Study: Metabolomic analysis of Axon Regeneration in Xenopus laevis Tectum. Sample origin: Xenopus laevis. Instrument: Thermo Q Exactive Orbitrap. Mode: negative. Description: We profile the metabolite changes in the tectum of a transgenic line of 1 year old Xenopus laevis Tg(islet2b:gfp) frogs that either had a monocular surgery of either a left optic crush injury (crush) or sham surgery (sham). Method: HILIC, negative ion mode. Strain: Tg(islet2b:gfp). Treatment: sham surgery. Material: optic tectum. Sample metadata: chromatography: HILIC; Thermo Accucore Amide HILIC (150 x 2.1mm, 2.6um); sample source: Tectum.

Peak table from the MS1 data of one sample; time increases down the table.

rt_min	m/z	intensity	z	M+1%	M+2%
12.78	194.988	4.8e3	-	-	-
12.78	211.065	4.6e3	-	-	-
12.78	196.947	4.1e3	-	-	-
12.78	113.988	4.0e3	-	-	-
12.78	179.841	3.9e3	-	-	-
12.78	129.975	3.8e3	-	-	-
12.78	471.710	3.6e3	-	-	-
12.78	182.988	2.9e3	-	-	-
12.78	137.008	2.5e3	-	-	-
12.78	121.943	2.1e3	-	-	-
12.78	87.731	2.1e3	-	-	-
12.78	204.944	1.9e3	-	-	-
12.78	203.844	1.9e3	-	-	-
12.78	993.684	1.7e3	-	-	-
12.80	219.855	3.0e4	-	-	-
12.80	92.006	3.0e4	-	-	-
12.80	92.927	1.9e4	-	-	-
12.80	119.034	1.4e4	-	-	-
12.80	93.007	1.2e4	-	-	-
12.80	94.924	1.2e4	-	-	-
12.80	94.989	1.1e4	-	-	-
12.80	209.833	9.4e3	-	-	-
12.80	107.993	9.1e3	-	-	-
12.80	437.688	8.5e3	-	-	-
12.80	469.713	4.9e3	-	-	-
12.80	89.023	4.9e3	-	-	-
12.80	467.716	4.3e3	-	-	-
12.80	188.971	3.7e3	-	-	-
12.80	177.844	3.6e3	-	-	-
12.80	96.986	3.6e3	-	-	-
12.80	88.003	3.3e3	-	-	-
12.80	222.080	3.0e3	-	-	-
12.80	169.873	2.9e3	-	-	-
12.80	144.991	2.4e3	-	-	-
12.80	206.944	1.7e3	-	-	-
12.84	164.836	3.6e4	-	-	-
12.91	134.894	6.6e3	-	-	-
12.91	166.915	4.7e3	-	-	-
12.91	256.920	3.3e3	-	-	-
12.91	136.891	2.4e3	-	-	-
12.91	168.912	2.3e3	-	-	-
12.91	211.973	1.9e3	-	-	-
12.96	82.971	3.5e4	-	-	-
12.96	134.865	3.1e4	-	-	-
12.96	441.682	2.7e4	-	-	-
12.96	128.959	2.6e4	-	-	-
12.96	180.972	2.4e4	-	-	-
12.96	136.862	2.3e4	-	-	-
12.96	381.160	1.7e4	1	22	-
12.96	119.034	1.7e4	-	-	-
12.96	161.841	1.7e4	-	-	-
12.96	209.833	1.7e4	-	-	-
12.96	159.844	1.7e4	-	-	-
12.96	158.846	1.6e4	-	-	-
12.96	127.000	1.4e4	-	-	-
12.96	188.897	1.2e4	-	-	-
12.96	92.927	1.2e4	-	-	-
12.96	186.103	1.0e4	-	-	-
12.96	94.924	9.8e3	-	-	-
12.96	135.970	9.5e3	-	-	-
12.96	190.894	9.3e3	-	-	-
12.96	163.839	9.1e3	-	-	-
12.96	166.832	8.8e3	-	-	-
12.96	119.946	8.7e3	-	-	-
12.96	203.799	8.7e3	-	-	-
12.96	148.007	8.6e3	-	-	-
12.96	200.119	8.1e3	-	-	-
12.96	142.909	7.8e3	-	-	-
12.96	107.993	7.8e3	-	-	-
12.96	167.931	7.7e3	-	-	-
12.96	136.861	7.5e3	-	-	-
12.96	214.135	7.5e3	-	-	-
12.96	187.860	7.5e3	-	-	-
12.96	262.976	6.0e3	-	-	-
12.96	421.227	5.8e3	-	-	-
12.96	316.948	5.4e3	-	-	-
12.96	170.943	5.4e3	-	-	-
12.96	194.988	5.1e3	-	-	-
12.96	146.965	5.0e3	-	-	-
12.96	173.084	5.0e3	-	-	-
12.96	116.003	5.0e3	-	-	-
12.96	123.901	4.7e3	-	-	-
12.96	250.112	4.6e3	-	-	-
12.96	116.927	4.3e3	-	-	-
12.96	236.096	4.3e3	-	-	-
12.96	108.901	4.2e3	-	-	-
12.96	110.898	3.8e3	-	-	-
12.96	789.548	2.7e3	-	-	-
12.96	280.070	2.6e3	-	-	-
12.96	278.073	2.6e3	-	-	-
12.96	163.988	2.0e3	-	-	-
12.96	230.007	1.9e3	-	-	-
12.96	184.019	1.8e3	-	-	-
12.96	192.891	1.6e3	-	-	-
13.06	193.815	3.8e4	-	-	-
13.06	134.864	3.3e4	-	-	-
13.06	134.865	2.5e4	-	-	-
13.06	180.972	2.2e4	-	-	-
13.06	127.000	1.4e4	-	-	-
13.06	158.846	1.2e4	-	-	-
